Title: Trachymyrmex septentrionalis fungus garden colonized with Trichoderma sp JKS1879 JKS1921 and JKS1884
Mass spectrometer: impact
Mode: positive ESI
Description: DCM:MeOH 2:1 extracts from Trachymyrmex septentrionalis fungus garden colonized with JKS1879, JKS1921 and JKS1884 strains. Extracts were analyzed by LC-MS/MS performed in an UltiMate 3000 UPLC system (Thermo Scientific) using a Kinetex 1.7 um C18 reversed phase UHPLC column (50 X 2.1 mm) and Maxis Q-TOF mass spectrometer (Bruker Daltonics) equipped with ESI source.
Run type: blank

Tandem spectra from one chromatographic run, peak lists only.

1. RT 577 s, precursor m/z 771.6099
- VERY STRONG: 184.075, 771.615
- STRONG: 195.098, 515.371
- MEDIUM: 109.105, 185.076, 185.989, 265.254, 341.303, 342.300, 467.375, 489.361, 490.344, 493.380, 577.520, 599.516, 628.543
- WEAK: 516.364

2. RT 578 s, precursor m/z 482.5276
- VERY STRONG: 328.355, 480.547
- STRONG: 244.270, 329.357
- MEDIUM: 170.187, 184.867, 213.119, 269.055, 280.129, 282.320, 310.330, 311.350, 312.339, 356.382, 389.385, 423.263, 479.451, 482.532

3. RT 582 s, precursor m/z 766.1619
- VERY STRONG: 766.159
- STRONG: 184.076, 299.064, 301.057, 356.064, 357.066
- MEDIUM: 164.010, 167.056, 223.067, 224.066, 225.057, 227.031, 285.011, 287.004, 300.064, 341.296, 355.075, 627.533

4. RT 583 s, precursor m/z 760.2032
- VERY STRONG: 223.062, 225.044, 299.061, 355.071
- STRONG: 184.075, 224.066, 281.053, 285.010, 300.068, 356.069, 357.071, 359.025, 371.102
- MEDIUM: 167.056, 301.055, 373.061, 374.089, 429.087

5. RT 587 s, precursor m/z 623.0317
- VERY STRONG: 540.002, 620.706, 623.032
- STRONG: 300.327, 393.971, 415.973, 455.989, 475.991, 477.990, 558.017
- MEDIUM: 269.938, 289.945, 301.330, 331.952, 351.958, 413.974, 478.981, 541.001

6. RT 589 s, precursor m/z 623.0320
- VERY STRONG: 540.007, 620.706, 623.032
- STRONG: 300.326, 393.973, 477.990, 558.018
- MEDIUM: 125.997, 287.952, 290.925, 300.290, 331.954, 351.959, 413.980, 415.969, 455.994, 475.999, 540.999

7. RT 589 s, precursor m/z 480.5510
- VERY STRONG: 480.548
- STRONG: 328.357
- MEDIUM: 170.195, 244.262, 256.293, 284.345, 310.347, 329.370, 341.200, 356.388, 381.117, 389.096

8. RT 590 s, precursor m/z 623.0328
- VERY STRONG: 540.006, 620.706, 623.028
- STRONG: 300.327, 331.953, 393.971, 455.989, 476.000, 477.990, 558.015
- MEDIUM: 269.936, 289.947, 373.965, 413.979, 415.973, 416.966, 457.983, 541.005

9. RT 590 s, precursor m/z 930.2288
- VERY STRONG: 930.229
- STRONG: 299.062, 355.068, 356.069, 357.067, 360.030, 361.029, 373.097
- MEDIUM: 223.064, 300.064, 301.060, 358.070, 359.027, 371.100, 372.103, 429.087, 430.093, 431.084

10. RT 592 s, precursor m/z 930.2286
- VERY STRONG: 930.230
- STRONG: 299.063, 355.070, 356.069, 357.065, 359.026, 361.025, 371.102, 431.084
- MEDIUM: 223.064, 285.008, 300.062, 301.060, 358.065, 360.031, 362.024, 372.105, 373.096

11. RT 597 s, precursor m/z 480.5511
- VERY STRONG: 480.548
- STRONG: 328.358
- MEDIUM: 181.019, 244.266, 256.301, 284.331, 285.332, 286.325, 323.119, 340.406, 356.386, 399.318, 464.511
- WEAK: 315.153, 440.978, 459.843

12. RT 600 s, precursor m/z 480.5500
- VERY STRONG: 480.549
- MEDIUM: 135.080, 138.131, 174.987, 244.266, 285.323, 310.346, 312.356, 328.357, 356.391
- WEAK: 307.112, 329.346, 413.085, 421.204

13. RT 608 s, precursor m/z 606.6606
- VERY STRONG: 239.093, 355.069, 606.654
- STRONG: 167.056, 221.083, 285.009, 299.065, 303.019, 418.993
- MEDIUM: 223.060, 266.996, 296.338, 328.359, 344.971, 352.385, 373.075, 415.025, 604.672

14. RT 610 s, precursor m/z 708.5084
- VERY STRONG: 495.263, 551.326
- STRONG: 552.329, 607.391, 608.392, 663.456
- MEDIUM: 95.095, 165.130, 184.071, 217.069, 237.109, 338.336, 383.135, 439.206, 496.260, 553.330, 664.401, 664.455

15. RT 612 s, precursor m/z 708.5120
- VERY STRONG: 495.266, 551.329, 607.390
- STRONG: 496.265, 552.335, 608.392, 663.455, 664.461
- MEDIUM: 439.199, 440.202, 497.268, 551.226, 553.336, 609.396, 665.455

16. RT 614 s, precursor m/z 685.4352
- VERY STRONG: 685.436
- WEAK: 553.331

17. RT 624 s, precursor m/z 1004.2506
- VERY STRONG: 355.068, 356.069, 357.064, 1004.248
- STRONG: 223.066, 285.011, 299.063, 300.061, 301.060, 358.067, 359.031, 360.029, 361.024, 371.099, 372.105, 373.099, 429.088, 431.083

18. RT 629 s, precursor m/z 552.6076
- VERY STRONG: 296.331, 550.624, 552.606
- STRONG: 267.271, 297.332
- MEDIUM: 116.112, 268.301, 272.297, 282.321, 283.319, 284.324, 285.333, 298.344, 300.321, 301.334, 338.385, 534.596
- WEAK: 356.392

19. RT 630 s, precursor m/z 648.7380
- VERY STRONG: 648.736
- MEDIUM: 340.388, 646.489, 646.725
- WEAK: 113.076, 139.113, 183.062, 253.241, 342.402, 585.494

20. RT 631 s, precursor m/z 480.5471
- VERY STRONG: 480.547
- MEDIUM: 100.116, 205.089, 226.229, 254.274, 282.317, 328.356
- WEAK: 95.095, 228.265, 242.282, 256.297, 284.346, 477.326, 478.533

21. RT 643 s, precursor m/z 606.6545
- VERY STRONG: 606.654
- STRONG: 328.358
- MEDIUM: 107.076, 167.060, 253.116, 268.302, 299.061, 314.304, 323.329, 327.388, 329.361, 338.375, 352.398, 354.374, 355.073, 603.445, 603.525, 604.641

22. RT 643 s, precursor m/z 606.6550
- VERY STRONG: 606.653
- STRONG: 323.327, 352.393
- MEDIUM: 130.165, 267.267, 282.322, 284.328, 285.010, 295.151, 296.332, 297.328, 299.060, 300.325, 352.351, 418.996, 590.660, 603.405, 604.660

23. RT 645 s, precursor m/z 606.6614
- VERY STRONG: 606.656
- STRONG: 328.355
- MEDIUM: 195.107, 239.098, 245.020, 249.113, 260.245, 267.266, 282.314, 296.327, 323.339, 329.363, 338.382, 352.392, 356.395, 371.374, 585.569, 604.652

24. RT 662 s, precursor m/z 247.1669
- VERY STRONG: 124.091
- STRONG: 148.091
- MEDIUM: 106.071, 107.068, 137.970, 144.047, 149.086, 167.995, 189.116, 190.127, 244.217

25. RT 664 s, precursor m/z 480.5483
- VERY STRONG: 480.549
- STRONG: 356.390
- MEDIUM: 200.239, 256.288, 282.315
- WEAK: 193.085, 228.277, 284.334, 312.363, 329.185, 478.526

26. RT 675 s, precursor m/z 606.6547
- VERY STRONG: 606.653
- STRONG: 267.268
- MEDIUM: 109.076, 216.184, 282.311, 284.335, 285.330, 286.309, 295.301, 296.330, 323.323, 328.354, 329.364, 340.395, 352.393, 353.393, 438.475, 603.499

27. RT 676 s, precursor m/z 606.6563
- VERY STRONG: 606.659
- MEDIUM: 101.070, 117.964, 193.086, 270.323, 282.320, 284.323, 296.331, 323.327, 328.360, 336.354, 350.394, 352.392, 356.384, 590.677, 604.634
- WEAK: 268.266, 484.043

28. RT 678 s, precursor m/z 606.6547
- VERY STRONG: 606.655
- STRONG: 328.357
- MEDIUM: 239.086, 267.266, 284.333, 293.315, 294.331, 296.336, 299.296, 310.339, 323.331, 324.334, 337.029, 338.377, 352.393, 353.393, 355.376, 604.679

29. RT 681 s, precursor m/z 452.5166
- VERY STRONG: 452.514
- STRONG: 284.335
- MEDIUM: 195.068, 300.325, 316.945
- WEAK: 179.082, 197.013, 208.051, 212.240, 216.241, 228.266, 256.319, 285.357, 300.284, 309.972, 323.115, 353.133, 361.222

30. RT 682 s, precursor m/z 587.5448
- VERY STRONG: 587.546
- MEDIUM: 245.113, 284.332, 355.215, 558.021, 584.584, 585.637
- WEAK: 585.599
